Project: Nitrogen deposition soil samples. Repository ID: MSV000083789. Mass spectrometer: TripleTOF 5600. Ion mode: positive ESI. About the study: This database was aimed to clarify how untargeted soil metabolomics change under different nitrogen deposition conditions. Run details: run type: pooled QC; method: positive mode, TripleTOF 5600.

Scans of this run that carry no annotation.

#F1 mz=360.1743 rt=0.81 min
41.041:2  43.022:4  53.041:1  57.036:4  61.031:3  69.034:13  73.028:5  81.036:10
85.029:100  87.046:5  91.039:5  97.029:23  99.043:6  103.039:3  109.028:20  115.038:7
127.038:31  145.048:47  163.058:15  180.085:2  253.065:1  325.103:3

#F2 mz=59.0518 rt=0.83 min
41.046:2  43.020:100  51.995:5

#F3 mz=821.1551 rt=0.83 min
316.993:12  479.037:100

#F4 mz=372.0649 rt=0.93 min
73.047:44  74.047:4  267.999:100  327.089:37

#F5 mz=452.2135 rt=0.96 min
138.051:9  174.071:5  188.095:17  290.164:100  452.213:88

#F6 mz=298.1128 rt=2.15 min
72.082:3  75.026:4  89.065:10  94.042:5  122.039:6  136.062:100  149.042:19  164.055:8
177.036:7  194.068:28  194.081:5  195.087:7  196.069:2  238.092:8  249.990:3  266.084:14
280.096:12  282.052:6

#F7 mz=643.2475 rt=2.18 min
148.077:14  166.086:18  312.123:5  376.120:3  394.132:6  436.139:42  436.193:10  442.154:85
454.148:33  460.149:25  460.166:13  460.182:7  472.146:13  472.169:32  490.166:100  535.194:11
536.175:4  553.205:7  571.210:11  607.223:36  625.228:34  643.239:52

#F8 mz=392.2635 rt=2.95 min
43.021:3  58.070:1  80.050:1  87.045:61  149.021:6  150.029:3  306.227:11  306.249:1
307.114:3  375.178:1  392.264:100

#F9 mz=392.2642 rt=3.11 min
43.024:3  58.067:1  87.045:63  149.024:10  150.030:5  306.224:13  392.268:100

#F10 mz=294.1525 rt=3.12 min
41.043:8  43.025:3  46.070:21  57.073:3  69.034:56  80.052:28  84.960:24  87.045:100
101.950:16  105.056:28  109.068:12  155.069:37  173.086:36  230.876:12  231.898:12

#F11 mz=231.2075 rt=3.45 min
46.069:100  56.967:3  67.055:21  72.940:7  81.073:45  84.963:16  91.055:16  123.116:5
156.893:21  169.121:49

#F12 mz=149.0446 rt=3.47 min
41.045:1  43.001:2  46.996:5  61.013:16  65.039:59  71.032:3  71.951:5  73.047:21
75.028:31  77.040:5  80.031:3  84.958:4  93.034:10  115.002:52  121.030:39  133.014:100
149.046:7

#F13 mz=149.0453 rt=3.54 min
43.004:2  43.976:2  44.984:7  45.017:3  45.021:4  46.998:7  60.005:3  61.014:13
65.041:26  71.031:5  72.956:2  73.049:22  75.029:35  77.041:5  80.028:3  93.033:18
98.965:3  104.982:10  115.004:59  121.030:20  133.014:100  149.042:14

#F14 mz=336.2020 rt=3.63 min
46.068:100  69.035:8  84.961:9  87.041:13  121.101:3  295.024:8

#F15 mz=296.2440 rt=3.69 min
45.036:10  46.069:100  87.045:3  89.063:15  133.089:3  195.118:10  251.183:25  251.196:6

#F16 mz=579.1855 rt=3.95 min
109.105:4  133.070:24  145.031:5  175.037:11  223.060:47  249.092:26  265.081:14  301.129:14
301.142:94  325.113:22  337.109:31  355.095:23  579.190:100

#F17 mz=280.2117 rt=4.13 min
46.069:46  57.072:6  58.074:2  65.040:7  73.028:3  80.050:3  84.958:2  85.066:1
93.034:5  94.038:2  100.932:3  101.058:2  118.942:2  119.090:5  121.029:13  122.031:9
122.041:2  130.981:2  149.023:100  150.027:88  196.063:2  252.151:2

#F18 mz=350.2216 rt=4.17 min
46.069:100  84.963:34  107.049:51  162.111:63

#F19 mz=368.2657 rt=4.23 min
43.023:6  45.035:3  46.070:100  59.051:3  91.054:12  101.056:39  101.064:22  121.065:9
123.078:10  135.117:25  147.083:16  194.043:12  250.068:20  287.155:66  307.998:8  333.193:31

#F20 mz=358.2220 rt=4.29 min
46.068:12  46.076:2  67.057:3  73.047:2  80.050:100  84.959:4  91.054:13  95.052:7
95.088:3  107.087:8  133.103:5  165.067:2  198.083:6  211.106:6  215.030:12  217.164:2
220.868:2  228.048:6  247.060:6  299.089:5  340.203:2  341.091:42

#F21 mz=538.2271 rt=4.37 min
147.065:30  149.060:56  181.088:38  193.049:24  209.074:23  209.086:48  223.065:42  251.091:83
267.028:43  281.051:100  282.054:35  283.044:50  283.061:18  326.955:48  328.956:38  342.017:26
343.010:19  411.135:21  417.015:21  417.039:65  521.118:20  521.144:32

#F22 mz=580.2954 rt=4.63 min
46.067:1  46.072:3  69.037:10  155.067:11  219.072:5  236.159:6  241.103:10  259.135:1
277.131:5  297.102:5  302.150:3  363.167:2  367.129:5  449.214:16  580.297:100

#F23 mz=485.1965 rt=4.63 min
91.055:7  195.059:8  195.068:5  209.081:11  281.100:9  299.096:13  381.168:34  383.137:11
383.159:15  485.200:100

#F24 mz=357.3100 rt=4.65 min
67.056:21  73.046:7  99.081:4  115.039:27  119.086:19  135.116:22  147.117:28  149.130:5
252.124:27  259.204:21  283.061:100

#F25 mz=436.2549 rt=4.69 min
46.068:100  69.039:5  77.041:5  87.046:75  91.054:42  100.045:19  101.059:28  119.051:61
149.026:30  157.099:16  179.034:17  217.080:37  217.124:37  233.119:38  252.068:20  283.121:42
305.151:43  305.161:76  323.195:34  372.050:36  376.117:36  401.158:12

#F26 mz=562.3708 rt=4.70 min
86.098:4  110.072:11  138.067:4  178.130:12  185.165:4  209.136:8  213.162:4  220.111:3
223.155:6  227.170:3  227.190:4  237.134:18  253.227:10  346.226:15  350.208:5  364.225:4
378.216:4  449.287:5  463.292:9  534.368:6  534.387:19  562.364:100

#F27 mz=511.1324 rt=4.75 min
107.053:4  133.069:5  145.064:4  256.077:100  343.161:7  451.145:2  465.200:3

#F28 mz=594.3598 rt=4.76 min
74.050:2  110.070:10  157.099:2  177.056:2  179.095:4  194.094:3  197.103:2  225.095:7
237.133:4  322.221:3  324.166:3  355.060:7  356.060:8  407.133:5  439.163:5  477.272:8
566.358:3  576.302:4  576.350:12  576.380:4  577.169:6  594.358:100

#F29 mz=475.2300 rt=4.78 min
95.086:4  109.105:31  151.074:7  197.138:16  203.104:53  205.120:33  211.143:17  233.079:6
250.179:56  264.143:19  327.088:63  345.097:22  383.144:61  439.226:16  457.184:8  457.208:100
457.258:8  475.233:93

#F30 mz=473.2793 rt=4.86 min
119.082:2  121.101:2  130.067:25  132.079:12  133.070:5  135.118:2  145.100:4  183.121:4
301.129:5  309.169:8  314.207:10  324.186:3  342.209:3  437.250:21  455.261:34  455.279:13
473.274:100
